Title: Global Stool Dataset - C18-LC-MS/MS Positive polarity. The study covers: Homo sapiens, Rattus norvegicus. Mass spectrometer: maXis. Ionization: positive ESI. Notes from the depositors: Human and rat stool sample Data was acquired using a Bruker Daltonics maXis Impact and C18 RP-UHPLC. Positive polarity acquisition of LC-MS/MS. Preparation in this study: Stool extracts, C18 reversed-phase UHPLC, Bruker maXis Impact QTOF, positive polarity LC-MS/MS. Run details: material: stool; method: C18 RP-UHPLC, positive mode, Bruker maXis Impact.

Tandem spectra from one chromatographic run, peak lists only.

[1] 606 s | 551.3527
peak_mz | rel. int.
551.355 | 100
549.387 | 11
548.360 | 9
534.295 | 7
533.304 | 10
491.280 | 7
490.910 | 6
486.178 | 7
452.199 | 12
406.097 | 7
353.199 | 6
287.145 | 6
253.126 | 7
247.118 | 6
225.159 | 6
198.978 | 6
185.165 | 6
165.102 | 6
158.962 | 6
151.073 | 11
122.103 | 6
95.100 | 7

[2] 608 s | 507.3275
peak_mz | rel. int.
507.329 | 100
505.342 | 7
458.239 | 7
454.252 | 7
425.179 | 7
389.715 | 7
369.224 | 9
355.273 | 7
313.209 | 11
301.138 | 10
273.113 | 8
257.190 | 10
243.979 | 7
222.027 | 7
214.169 | 7
213.161 | 7
200.983 | 7
192.960 | 7
171.059 | 10
165.080 | 7
145.103 | 8
107.085 | 7

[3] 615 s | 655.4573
peak_mz | rel. int.
655.457 | 7
373.203 | 8
357.196 | 5
356.196 | 23
355.191 | 100
354.195 | 5
353.197 | 11
339.184 | 7
338.184 | 17
337.181 | 75
336.180 | 3
335.171 | 8

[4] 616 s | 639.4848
peak_mz | rel. int.
639.483 | 19
380.249 | 3
376.239 | 11
375.240 | 39
359.238 | 8
358.233 | 22
357.229 | 100
347.279 | 4
346.271 | 15
343.225 | 3
341.228 | 4
341.173 | 3
340.224 | 23
339.307 | 4
339.220 | 95
337.183 | 4
323.262 | 6
323.215 | 3
322.211 | 8
321.207 | 24
319.226 | 6
317.203 | 3

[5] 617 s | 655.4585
peak_mz | rel. int.
655.460 | 6
373.203 | 3
357.196 | 6
356.195 | 25
355.192 | 100
354.191 | 5
353.190 | 9
339.186 | 6
338.184 | 19
337.182 | 74
336.179 | 4
335.169 | 9
299.115 | 4

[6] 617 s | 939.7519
peak_mz | rel. int.
641.493 | 8
640.488 | 44
639.486 | 100
375.240 | 17
358.233 | 10
357.231 | 39
340.222 | 4
339.220 | 23

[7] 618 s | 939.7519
peak_mz | rel. int.
641.490 | 12
640.489 | 44
639.486 | 100
376.243 | 5
375.241 | 17
358.234 | 8
357.230 | 34
340.224 | 5
339.219 | 20

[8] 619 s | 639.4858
peak_mz | rel. int.
639.483 | 18
380.249 | 3
376.240 | 7
375.239 | 19
359.238 | 5
358.234 | 18
357.229 | 100
347.283 | 4
346.272 | 15
341.196 | 4
340.822 | 4
340.222 | 13
339.219 | 83
338.267 | 4
323.252 | 5
322.214 | 7
321.209 | 18
319.225 | 14
285.214 | 4
278.122 | 3
165.090 | 9
142.031 | 3

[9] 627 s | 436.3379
peak_mz | rel. int.
436.337 | 100
418.299 | 22
357.228 | 16
355.192 | 22
339.221 | 15
338.194 | 14
337.184 | 42
323.257 | 16
279.134 | 13
250.103 | 16
247.243 | 16
237.053 | 18
218.082 | 14
209.065 | 14
207.178 | 14
200.118 | 15
185.011 | 19
177.087 | 13
154.086 | 19
140.069 | 31
136.039 | 17
134.997 | 16

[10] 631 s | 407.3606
peak_mz | rel. int.
407.362 | 10
405.256 | 7
366.354 | 11
365.357 | 14
348.329 | 15
321.170 | 8
317.083 | 7
256.216 | 7
239.116 | 7
215.104 | 7
210.182 | 7
182.952 | 8
147.118 | 7
146.139 | 8
145.133 | 100
136.932 | 7
135.969 | 7
135.175 | 8
128.107 | 38
123.113 | 6
119.086 | 13
98.972 | 8

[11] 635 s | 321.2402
peak_mz | rel. int.
321.239 | 100
319.164 | 8
296.691 | 7
274.221 | 9
241.109 | 9
232.163 | 8
216.096 | 8
213.160 | 8
205.120 | 8
203.981 | 9
201.157 | 7
191.098 | 7
173.133 | 9
165.092 | 9
159.130 | 9
150.992 | 8
149.049 | 7
141.068 | 10
131.051 | 7
123.080 | 8
111.116 | 9
105.069 | 10

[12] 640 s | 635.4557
peak_mz | rel. int.
635.456 | 22
384.057 | 10
374.223 | 15
373.226 | 32
371.189 | 14
357.220 | 11
356.218 | 25
355.214 | 100
349.263 | 14
339.245 | 13
338.201 | 15
337.205 | 38
335.130 | 13
333.231 | 12
327.230 | 24
323.271 | 14
322.272 | 21
322.243 | 35
321.240 | 97
299.142 | 10
270.158 | 10
207.957 | 10

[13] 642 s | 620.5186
peak_mz | rel. int.
558.018 | 13
541.010 | 4
540.006 | 21
477.991 | 11
475.991 | 8
457.979 | 3
455.986 | 4
393.970 | 8
323.275 | 8
322.269 | 25
322.244 | 23
321.240 | 100

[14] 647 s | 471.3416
peak_mz | rel. int.
471.341 | 100
469.277 | 15
411.111 | 12
377.363 | 12
376.757 | 13
373.016 | 12
371.080 | 12
355.273 | 13
354.210 | 13
347.155 | 13
344.170 | 12
332.964 | 12
324.964 | 12
321.277 | 12
272.873 | 12
209.114 | 12
191.139 | 12
188.064 | 22
164.047 | 13
125.022 | 11
123.082 | 12
95.085 | 17

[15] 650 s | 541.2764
peak_mz | rel. int.
524.605 | 7
422.267 | 8
358.235 | 10
318.167 | 8
304.048 | 16
303.047 | 40
257.119 | 8
257.040 | 25
215.002 | 11
213.998 | 43
198.006 | 11
185.047 | 15
184.041 | 100
182.028 | 10
173.984 | 9
172.021 | 7
171.988 | 39
165.024 | 16
152.066 | 11
142.030 | 9
140.016 | 23
79.031 | 7

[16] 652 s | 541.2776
peak_mz | rel. int.
505.198 | 11
495.266 | 13
436.891 | 12
422.279 | 18
367.307 | 13
358.241 | 24
304.056 | 16
303.046 | 42
266.083 | 11
259.028 | 14
257.040 | 47
255.027 | 10
218.085 | 11
213.999 | 62
213.103 | 10
198.005 | 11
184.042 | 100
171.987 | 25
142.944 | 10
142.035 | 10
140.019 | 14
120.994 | 11

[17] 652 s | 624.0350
peak_mz | rel. int.
622.029 | 100
558.015 | 5
540.005 | 13
477.992 | 6
475.992 | 3
455.983 | 3
415.970 | 3

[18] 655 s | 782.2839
peak_mz | rel. int.
559.288 | 6
498.154 | 18
497.155 | 23
496.154 | 92
489.682 | 5
485.311 | 7
484.150 | 9
479.144 | 13
478.142 | 37
466.140 | 15
464.245 | 6
436.134 | 10
409.216 | 6
381.149 | 5
321.239 | 8
315.134 | 16
314.125 | 16
313.118 | 7
300.142 | 21
299.139 | 100
268.156 | 6
133.085 | 7

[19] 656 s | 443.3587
peak_mz | rel. int.
443.358 | 100
425.294 | 12
357.281 | 29
336.073 | 12
335.166 | 18
319.136 | 12
257.222 | 12
219.204 | 12
215.189 | 18
165.091 | 26
161.131 | 13
159.116 | 13
155.020 | 14
153.053 | 12
151.147 | 12
150.141 | 16
149.132 | 18
146.975 | 13
135.112 | 21
133.106 | 19
131.102 | 12
121.100 | 20

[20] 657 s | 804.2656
peak_mz | rel. int.
804.268 | 35
593.312 | 15
519.131 | 31
518.130 | 100
509.240 | 15
506.129 | 44
496.763 | 18
482.303 | 15
469.244 | 16
449.149 | 17
448.210 | 17
411.198 | 27
359.143 | 16
348.286 | 24
345.233 | 16
343.203 | 21
338.116 | 16
337.138 | 15
335.158 | 26
306.108 | 15
300.145 | 18
216.125 | 15

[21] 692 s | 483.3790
peak_mz | rel. int.
483.379 | 100
481.366 | 18
447.162 | 8
419.110 | 7
413.307 | 6
383.166 | 7
361.312 | 6
361.278 | 7
335.162 | 10
324.162 | 6
321.209 | 10
311.270 | 6
311.161 | 6
295.200 | 6
283.124 | 7
248.912 | 6
201.125 | 7
193.087 | 7
174.990 | 6
165.000 | 6
154.046 | 6
95.094 | 10

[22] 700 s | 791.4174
peak_mz | rel. int.
791.414 | 10
461.243 | 5
453.227 | 5
452.219 | 20
451.265 | 5
451.214 | 100
342.214 | 5
341.208 | 4
133.085 | 3

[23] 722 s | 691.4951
peak_mz | rel. int.
691.496 | 100
689.389 | 7
519.254 | 7
383.177 | 9
381.137 | 7
371.046 | 7
354.663 | 7
351.302 | 7
351.247 | 7
350.190 | 11
349.180 | 34
327.227 | 10
321.965 | 7
310.744 | 8
300.149 | 7
291.204 | 9
255.059 | 9
185.006 | 7
175.143 | 8
148.085 | 9
135.996 | 7
117.030 | 9

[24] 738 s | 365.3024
peak_mz | rel. int.
365.302 | 100
363.207 | 11
347.293 | 11
327.228 | 30
303.169 | 10
294.313 | 11
240.233 | 10
229.162 | 11
229.090 | 11
224.864 | 15
217.076 | 12
210.865 | 10
207.969 | 14
194.077 | 10
163.086 | 11
149.129 | 13
149.103 | 10
148.039 | 10
147.085 | 12
138.109 | 10
114.056 | 10
109.098 | 12

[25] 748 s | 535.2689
peak_mz | rel. int.
535.268 | 100
533.245 | 6
508.282 | 4
507.271 | 14
506.228 | 4
454.201 | 4
449.110 | 4
448.208 | 5
447.213 | 6
436.255 | 5
435.252 | 12
434.251 | 6
433.191 | 7
343.190 | 3
311.219 | 7
283.183 | 7
271.032 | 3
261.949 | 4
223.094 | 4
140.068 | 5
109.109 | 4
68.025 | 3

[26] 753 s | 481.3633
peak_mz | rel. int.
481.365 | 100
479.349 | 12
478.264 | 7
404.168 | 7
400.106 | 9
361.006 | 9
343.216 | 9
338.142 | 8
316.976 | 8
268.973 | 7
262.969 | 11
256.944 | 8
239.159 | 8
224.069 | 8
195.111 | 9
173.995 | 7
166.097 | 8
165.982 | 7
165.118 | 9
151.004 | 11
140.067 | 9
130.996 | 7

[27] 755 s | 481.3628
peak_mz | rel. int.
481.362 | 100
479.332 | 13
441.171 | 11
379.222 | 12
365.024 | 16
323.973 | 11
321.009 | 13
307.961 | 11
300.931 | 12
290.977 | 11
284.966 | 10
275.005 | 10
271.018 | 10
267.112 | 10
264.962 | 11
255.058 | 11
239.904 | 11
238.944 | 15
230.940 | 10
208.942 | 10
121.071 | 10
118.982 | 12

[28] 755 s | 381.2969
peak_mz | rel. int.
381.301 | 100
338.343 | 31
337.172 | 26
213.041 | 54
213.015 | 40
203.016 | 29
199.026 | 55
198.999 | 37
191.001 | 48
189.006 | 49
187.006 | 32
185.012 | 54
184.984 | 31
181.052 | 32
179.038 | 24
174.989 | 71
170.996 | 50
167.033 | 29
157.015 | 28
153.019 | 38
146.019 | 25
130.999 | 53

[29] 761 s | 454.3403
peak_mz | rel. int.
454.341 | 100
452.529 | 6
450.898 | 6
437.339 | 5
416.278 | 5
376.753 | 6
306.317 | 6
305.281 | 7
293.205 | 6
213.090 | 8
211.018 | 5
202.085 | 9
195.136 | 5
184.895 | 5
178.999 | 5
172.049 | 42
171.083 | 6
163.146 | 5
160.082 | 7
159.095 | 10
153.095 | 6
123.102 | 6

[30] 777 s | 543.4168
peak_mz | rel. int.
543.418 | 100
540.472 | 18
461.175 | 10
401.217 | 9
363.666 | 10
343.941 | 11
301.144 | 10
296.212 | 11
290.076 | 10
281.174 | 11
267.118 | 10
265.105 | 10
262.213 | 10
258.921 | 10
250.108 | 9
235.216 | 12
223.082 | 9
211.984 | 10
210.932 | 10
201.019 | 10
187.096 | 13
156.085 | 9
